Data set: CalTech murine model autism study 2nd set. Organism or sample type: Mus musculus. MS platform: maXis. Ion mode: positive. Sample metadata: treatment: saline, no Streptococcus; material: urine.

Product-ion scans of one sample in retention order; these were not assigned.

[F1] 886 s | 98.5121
>25%: 87.0038, 96.0100 | <25%: 86.0066, 90.9457, 92.1014, 95.9883, 96.0465

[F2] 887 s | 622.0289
>25%: 622.0261 | <25%: 182.9716, 205.9724, 223.0658, 229.9196, 247.9437, 255.9176, 265.9521, 268.9547, 268.9928, 269.9367, 274.9303, 278.1203, 284.8668, 289.9434, 321.9457, 331.9121, 350.0364, 373.9559, 385.8345, 394.9839, 411.9771, 415.9675, 439.7598, 469.3192, 477.9810, 486.7044, 492.7025, 540.0160, 541.0063, 544.1187, 548.8628, 550.9357, 558.0389, 578.0344, 596.8290

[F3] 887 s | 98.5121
>25%: 87.0035, 96.0097 | <25%: 76.9997, 77.9553, 77.9983, 86.0080, 90.9501, 96.1020

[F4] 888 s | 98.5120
>25%: 87.0051, 96.0091 | <25%: 81.0326, 86.9779, 87.8635, 90.9499, 95.0325

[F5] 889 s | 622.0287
>25%: 622.0271 | <25%: 166.9560, 186.0261, 203.9135, 205.9607, 215.0306, 228.9123, 245.9340, 263.9457, 265.9442, 272.9368, 274.8940, 287.9529, 290.9278, 326.7160, 329.9267, 330.9496, 331.9499, 332.9393, 338.9786, 374.9490, 392.7636, 393.9581, 394.9598, 433.9888, 448.7860, 455.9935, 475.9949, 476.9963, 517.9981, 520.0200, 540.0085, 541.0195, 548.7169, 553.7118, 578.0229

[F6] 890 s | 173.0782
>25%: 150.0152, 173.0755 | <25%: 88.0134, 101.0569, 102.9705, 122.0215, 125.9859, 130.9682, 132.0013, 140.0305, 147.1010, 148.9342, 149.0292, 149.9437, 149.9748, 153.9557, 154.9662, 155.9781, 167.9478

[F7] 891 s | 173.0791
>25%: 150.0125, 173.0791 | <25%: 84.9442, 84.9606, 94.9465, 107.9493, 122.0180, 125.9646, 125.9911, 131.9257, 131.9645, 132.0015, 148.9780, 149.9438, 151.0165, 152.0152, 163.0041, 166.9501, 167.9555

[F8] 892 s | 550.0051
>25%: 115.9610, 526.9955, 527.5016 | <25%: 74.9330, 113.9622, 133.9712, 164.9422, 166.9413, 184.9484, 244.9238, 250.9135, 254.9181, 271.9286, 284.9624, 290.9217, 319.9333, 325.8456, 330.0988, 337.2054, 393.4383, 468.0951, 486.7430, 515.4901, 519.8547, 526.4872, 526.9019, 527.3930, 528.0016, 528.9979, 529.5145, 537.4983, 538.4997, 538.9687, 539.0020, 541.4938, 547.0016

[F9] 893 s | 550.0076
>25%: 526.0032, 526.9982, 527.4942, 538.5074 | <25%: 113.9663, 131.9657, 133.9660, 202.9593, 229.9273, 280.9254, 299.9485, 324.7732, 362.9397, 370.9802, 372.7540, 384.2896, 386.8849, 459.7581, 464.7502, 484.9445, 489.1728, 502.6976, 505.9568, 506.7761, 507.9855, 517.4966, 518.8513, 519.4977, 520.0110, 526.5048, 526.8826, 527.4515, 528.9916, 536.8945, 536.9954, 537.4855

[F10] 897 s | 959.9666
>25%: 957.9955 | <25%: 246.9258, 270.9431, 273.2969, 319.0042, 357.9102, 565.9659, 581.7653, 601.9500, 618.6555, 693.9512, 711.9598, 713.9397, 713.9951, 790.0251, 825.9658, 826.9719, 831.1231, 922.0406, 937.9978, 954.5806, 956.9717, 957.8380, 958.2536, 959.9638

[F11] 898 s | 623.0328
>25%: 99.0357, 125.9900, 141.9116, 148.9905, 149.9444, 167.0165, 170.9602, 181.9908, 191.9096, 191.9588, 192.8191, 202.9822, 204.9700, 206.9760, 211.9671, 222.9856, 225.9592, 246.9221, 247.9274, 254.9390, 255.8696, 269.9393, 287.9391, 289.9418, 301.9591, 311.9640, 313.9490, 349.9634, 352.9573, 371.9745, 375.9554, 412.9514, 415.9814, 554.7124, 559.4795, 599.4634

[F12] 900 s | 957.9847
>25%: 825.9745, 957.9948 | <25%: 270.9329, 362.9209, 366.2956, 467.9248, 489.9273, 493.9604, 539.9201, 567.9714, 578.8700, 581.9349, 601.9519, 602.9241, 693.9568, 713.9434, 759.7393, 782.6086, 784.1824, 808.4819, 826.3611
